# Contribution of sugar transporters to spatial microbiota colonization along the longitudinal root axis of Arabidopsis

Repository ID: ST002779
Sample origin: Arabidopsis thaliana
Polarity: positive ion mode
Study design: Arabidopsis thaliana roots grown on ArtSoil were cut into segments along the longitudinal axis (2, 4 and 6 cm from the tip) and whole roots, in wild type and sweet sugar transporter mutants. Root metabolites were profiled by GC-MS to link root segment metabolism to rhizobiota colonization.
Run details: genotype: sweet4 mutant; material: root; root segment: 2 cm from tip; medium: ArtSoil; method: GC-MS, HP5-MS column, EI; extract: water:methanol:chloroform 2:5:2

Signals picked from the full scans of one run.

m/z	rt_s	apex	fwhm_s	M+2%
144.0	760	2.7e3	2	-
84.0	760	2.3e3	2	-
160.0	760	2.1e3	2	-
214.0	760	2.1e3	2	-
316.1	760	2.0e3	2	-
244.0	760	2.0e3	2	-
349.1	760	1.8e3	2	-
334.1	760	1.7e3	2	-
169.0	760	1.7e3	2	-
98.0	760	1.6e3	3	-
103.0	760	1.1e4	5	-
305.1	760	7.8e3	2	-
115.0	760	7.2e3	2	-
118.1	760	6.6e3	2	-
213.1	760	6.3e3	2	-
204.1	760	3.9e3	2	-
129.0	760	3.6e3	3	-
128.0	760	3.5e3	2	-
191.0	760	2.8e3	3	-
335.1	760	2.7e3	2	-
119.0	760	2.6e3	3	-
174.0	760	2.3e3	2	-
247.1	760	2.0e3	3	-
273.1	760	1.6e3	2	-
337.1	760	1.6e3	2	-
157.0	760	1.5e3	2	-
158.0	760	1.5e3	2	-
90.0	760	1.4e3	2	-
145.0	760	1.4e3	2	-
125.0	760	1.4e3	2	-
242.0	760	1.3e3	2	-
248.0	760	1.3e3	2	-
246.1	760	5.8e3	2	-
336.1	760	4.0e3	2	-
221.0	760	2.8e3	4	19
155.0	760	2.2e3	3	-
229.1	760	1.5e3	2	-
156.0	760	1.3e3	4	-
319.0	760	1.3e3	2	-
408.2	761	5.4e3	2	20
271.0	761	4.8e3	2	-
347.1	761	2.4e3	2	-
307.1	761	3.5e3	2	-
451.1	761	2.6e3	2	25
245.0	764	2.1e3	2	-
244.1	764	1.7e3	2	-
197.0	764	1.7e3	2	-
174.1	765	4.8e3	2	-
175.0	765	1.7e3	2	-
231.0	767	1.5e3	2	-
197.1	767	1.7e3	2	-
276.1	768	1.8e3	2	-
262.1	769	1.7e3	2	-
189.0	769	6.2e3	2	-
277.1	769	3.9e3	2	21
191.0	769	2.8e3	2	-
205.1	769	3.9e3	2	-
204.0	769	3.3e3	3	-
160.0	769	3.1e3	2	-
233.1	770	1.9e3	2	-
190.0	770	1.5e3	2	-
187.1	770	2.5e3	2	-
66.9	770	2.4e3	9	-
303.1	770	1.7e3	2	-
416.1	770	1.5e3	1	25
169.1	770	1.9e3	2	-
90.0	771	4.9e3	2	-
142.0	771	1.8e3	2	-
172.0	771	1.8e3	2	-
83.0	771	5.9e3	2	-
157.0	771	5.5e3	2	-
116.0	771	4.6e3	2	-
229.1	771	3.6e3	2	-
84.0	772	6.3e3	2	-
243.1	772	4.5e3	2	-
158.0	772	3.9e3	2	-
230.1	772	2.5e3	2	-
139.0	772	2.2e3	2	-
140.0	772	1.6e3	2	-
244.0	772	1.4e3	2	-
144.0	772	1.3e3	2	-
257.0	772	1.6e3	2	-
220.0	772	3.4e3	2	-
231.1	772	1.8e3	2	-
181.0	774	2.8e3	2	-
166.0	774	4.1e3	2	-
255.0	774	2.3e3	2	-
224.0	774	2.3e3	2	-
128.0	774	4.8e3	3	-
85.0	774	3.3e3	2	-
109.0	774	1.7e3	2	-
279.1	774	2.1e3	2	-
232.0	774	2.0e3	2	-
292.2	775	1.2e4	2	9
129.0	775	6.8e3	2	-
261.1	775	2.2e3	2	-
306.1	775	2.0e3	2	-
203.0	775	1.8e3	2	-
221.1	775	5.5e3	2	-
145.0	775	3.0e3	2	-
